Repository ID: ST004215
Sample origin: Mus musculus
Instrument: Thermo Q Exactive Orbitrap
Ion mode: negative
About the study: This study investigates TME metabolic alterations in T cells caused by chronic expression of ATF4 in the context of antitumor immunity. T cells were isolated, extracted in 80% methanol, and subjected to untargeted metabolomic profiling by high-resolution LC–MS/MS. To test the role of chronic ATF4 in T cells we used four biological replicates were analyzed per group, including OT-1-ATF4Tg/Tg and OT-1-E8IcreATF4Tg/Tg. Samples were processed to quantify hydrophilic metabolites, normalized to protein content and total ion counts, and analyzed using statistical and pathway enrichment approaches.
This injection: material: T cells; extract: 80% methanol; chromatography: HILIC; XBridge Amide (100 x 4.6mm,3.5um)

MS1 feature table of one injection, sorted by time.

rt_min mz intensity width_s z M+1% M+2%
3.49 482.294 2.1e5 7 - - -
3.49 255.088 1.5e5 8 - - -
3.49 375.203 6.4e4 12 - - -
3.49 86.025 5.6e4 35 - - -
3.51 453.132 4.6e5 15 1 27 31
3.51 277.145 3.7e5 7 - - -
3.51 171.012 3.7e5 7 - - -
3.51 734.538 2.6e5 7 - - -
3.51 286.130 1.5e5 5 - - -
3.51 115.077 1.3e5 15 - - -
3.51 257.212 1.3e5 15 - - -
3.51 169.123 7.3e4 25 - - -
3.51 119.031 6.3e4 25 - - -
3.51 201.077 6.0e4 60 - - -
3.51 269.176 5.5e4 15 - - -
3.51 118.041 5.5e4 7 - - -
3.51 181.098 5.1e4 18 - - -
3.51 135.051 4.7e4 20 - - -
3.54 130.051 3.1e5 14 - - -
3.54 227.165 2.7e5 14 - - -
3.54 229.144 2.3e5 10 - - -
3.54 249.077 1.6e5 8 - - -
3.54 263.092 1.4e5 8 - - -
3.54 181.124 1.2e5 12 - - -
3.54 233.176 1.0e5 7 - - -
3.54 291.218 7.8e4 10 - - -
3.54 127.001 7.2e4 32 - - -
3.54 645.453 6.7e4 8 - - -
3.54 243.081 6.6e4 52 - - -
3.54 247.119 6.4e4 37 - - -
3.54 89.996 6.0e4 20 - - -
3.54 507.187 5.5e4 12 - - -
3.54 868.694 5.0e4 8 - - -
3.54 100.040 3.6e4 12 - - -
3.57 449.151 3.5e5 10 1 19 -
3.57 219.087 9.9e4 13 - - -
3.57 217.144 7.2e4 7 - - -
3.57 125.024 6.0e4 47 - - -
3.57 153.031 5.5e4 30 - - -
3.57 110.036 4.6e4 22 - - -
3.57 213.088 3.4e4 15 - - -
3.60 241.072 3.8e5 8 - - -
3.60 82.954 2.9e5 10 - - -
3.60 199.061 1.2e5 13 - - -
3.60 261.134 1.1e5 15 - - -
3.60 84.952 9.0e4 8 - - -
3.60 279.124 7.8e4 22 - - -
3.60 673.486 7.3e4 7 - - -
3.60 254.968 5.7e4 34 - - -
3.60 228.064 4.7e4 37 - - -
3.60 85.030 4.4e4 25 - - -
3.60 156.001 4.0e4 30 - - -
3.63 215.129 3.2e5 10 - - -
3.63 197.093 2.4e5 33 - - -
3.63 313.239 2.3e5 19 1 20 -
3.63 130.243 2.3e5 20 - - -
3.63 243.196 2.2e5 8 - - -
3.63 89.113 1.6e5 20 - - -
3.63 88.936 1.4e5 13 - - -
3.63 237.150 1.4e5 8 - - -
3.63 283.191 1.3e5 20 - - -
3.63 255.160 1.1e5 15 - - -
3.63 96.970 8.8e4 27 - - -
3.63 239.165 8.4e4 19 - - -
3.63 238.994 7.9e4 32 - - -
3.63 115.940 6.6e4 15 - - -
3.63 223.020 5.3e4 12 - - -
3.63 706.640 5.1e4 13 - - -
3.63 181.072 4.9e4 18 - - -
3.63 301.202 4.2e4 10 - - -
3.63 116.057 3.0e4 12 - - -
3.66 193.051 4.3e5 7 - - -
3.66 171.066 3.2e5 8 - - -
3.66 866.598 2.9e5 7 - - -
3.66 868.613 2.6e5 8 1 40 -
3.66 267.160 2.0e5 8 - - -
3.66 89.048 1.0e5 22 - - -
3.66 323.150 8.1e4 7 - - -
3.66 309.171 5.7e4 19 - - -
3.68 143.071 3.6e5 8 - - -
3.68 177.092 3.3e5 8 - - -
3.68 840.583 2.9e5 7 1 44 -
3.68 842.599 2.5e5 8 1 43 -
3.68 239.032 2.4e5 7 - - -
3.68 299.106 2.1e5 7 - - -
3.68 301.103 8.8e4 7 - - -
3.68 827.600 5.3e4 7 - - -
3.71 746.516 4.1e5 7 1 49 -
3.71 748.534 3.6e5 8 1 46 -
3.71 130.050 3.2e5 35 - - -
3.71 774.550 1.6e5 8 1 49 -
3.71 208.073 8.8e4 8 - - -
3.71 229.181 7.2e4 17 - - -
3.74 209.155 4.4e5 8 - - -
3.74 804.617 3.5e5 8 1 45 -
3.74 750.549 3.1e5 8 1 41 -
3.74 289.121 2.5e5 7 - - -
3.74 804.581 1.3e5 7 - - -
3.74 776.591 1.1e5 7 - - -
3.74 507.294 5.9e4 10 - - -
3.74 127.015 5.7e4 55 - - -
3.74 87.045 5.2e4 52 - - -
3.77 766.546 3.8e5 7 1 46 -
3.77 110.976 2.8e5 7 - - -
3.77 738.511 2.0e5 7 - - -
3.77 414.214 8.0e4 7 - - -
3.77 418.042 6.6e4 8 - - -
3.77 190.051 4.7e4 39 - - -
3.77 190.072 4.5e4 25 - - -
3.79 285.090 4.1e5 10 1 19 32
3.79 128.933 4.0e5 7 - - -
3.79 700.532 3.9e5 7 1 42 -
3.79 742.542 3.0e5 7 - - -
3.79 316.140 2.5e5 7 - - -
3.79 762.536 2.2e5 7 - - -
3.79 736.518 2.0e5 7 - - -
3.79 714.512 1.9e5 8 - - -
3.79 149.024 1.2e5 31 - - -
3.79 265.075 9.2e4 16 - - -
3.79 249.134 6.6e4 16 - - -
3.79 401.088 6.5e4 7 - - -
3.79 157.098 5.6e4 82 - - -
3.79 295.140 5.5e4 21 - - -
3.79 200.129 5.3e4 28 - - -
3.79 115.059 4.3e4 33 - - -
3.82 201.113 4.4e5 10 - - -
3.82 788.550 3.9e5 8 1 44 -
3.82 716.528 3.3e5 7 - - -
3.82 309.134 3.2e5 8 - - -
3.82 219.103 3.2e5 8 - - -
3.82 499.233 3.0e5 8 1 21 -
3.82 312.109 3.0e5 7 - - -
3.82 199.134 2.9e5 20 - - -
3.82 215.165 2.3e5 8 - - -
3.82 270.207 1.7e5 7 - - -
3.82 347.090 1.4e5 10 - - -
3.82 201.150 1.3e5 10 - - -
3.82 129.061 1.0e5 13 - - -
3.82 131.060 9.5e4 36 - - -
3.82 339.145 9.5e4 8 - - -
3.82 331.116 9.1e4 7 - - -
3.82 141.092 8.9e4 27 - - -
3.82 129.051 8.6e4 87 - - -
3.82 345.101 6.9e4 8 - - -
3.82 143.991 4.8e4 15 - - -
3.85 187.134 4.9e5 8 - - -
3.85 173.118 4.8e5 8 - - -
3.85 149.061 4.6e5 8 - - -
3.85 159.103 4.1e5 8 - - -
3.85 370.108 3.1e5 5 - - -
3.85 278.153 2.9e5 5 - - -
3.85 241.145 2.4e5 7 - - -
3.85 580.362 2.2e5 5 - - -
3.85 287.223 2.0e5 7 - - -
3.85 227.129 2.0e5 8 - - -
3.85 285.207 1.9e5 18 - - -
3.85 183.103 1.9e5 31 - - -
3.85 431.135 1.6e5 5 - - -
3.85 197.118 1.6e5 10 - - -
3.85 183.066 1.5e5 18 - - -
3.85 582.379 1.5e5 5 - - -
3.85 217.144 1.2e5 8 - - -
3.85 213.113 1.2e5 20 - - -
3.85 211.097 9.7e4 7 - - -
3.85 197.082 9.4e4 18 - - -
3.85 127.076 9.2e4 13 - - -
3.85 189.113 9.1e4 25 - - -
3.85 243.124 8.9e4 18 - - -
3.85 177.056 8.1e4 7 - - -
3.85 299.223 7.9e4 25 - - -
3.85 257.176 7.5e4 7 - - -
3.85 168.103 7.2e4 7 - - -
3.85 247.155 6.4e4 10 - - -
3.85 155.035 6.4e4 20 - - -
3.85 203.129 5.8e4 21 - - -
3.85 196.073 5.1e4 183 - - -
3.88 599.321 4.1e5 7 - - -
3.88 115.076 3.1e5 35 - - -
3.88 130.243 2.0e5 12 - - -
3.88 221.139 1.8e5 25 - - -
3.88 133.992 1.3e5 12 - - -
3.88 89.113 1.2e5 12 - - -
3.88 215.093 9.6e4 38 - - -
3.88 164.035 8.5e4 31 - - -
3.88 245.139 8.2e4 25 - - -
3.88 146.082 7.7e4 38 - - -
3.88 119.039 7.2e4 41 - - -
3.88 271.191 5.9e4 21 - - -
3.88 229.108 5.9e4 43 - - -
3.88 129.060 5.6e4 13 - - -
3.90 145.087 3.9e5 43 - - -
3.90 130.127 2.2e5 16 - - -
3.90 217.003 2.1e5 30 - - -
3.90 117.069 8.3e4 55 - - -
3.90 170.082 5.5e4 50 - - -
3.93 120.992 2.2e5 32 - - -
3.93 116.076 1.6e5 134 - - -
3.93 181.072 6.2e4 43 - - -
3.93 91.055 4.8e4 47 - - -
3.96 173.093 4.7e4 77 - - -
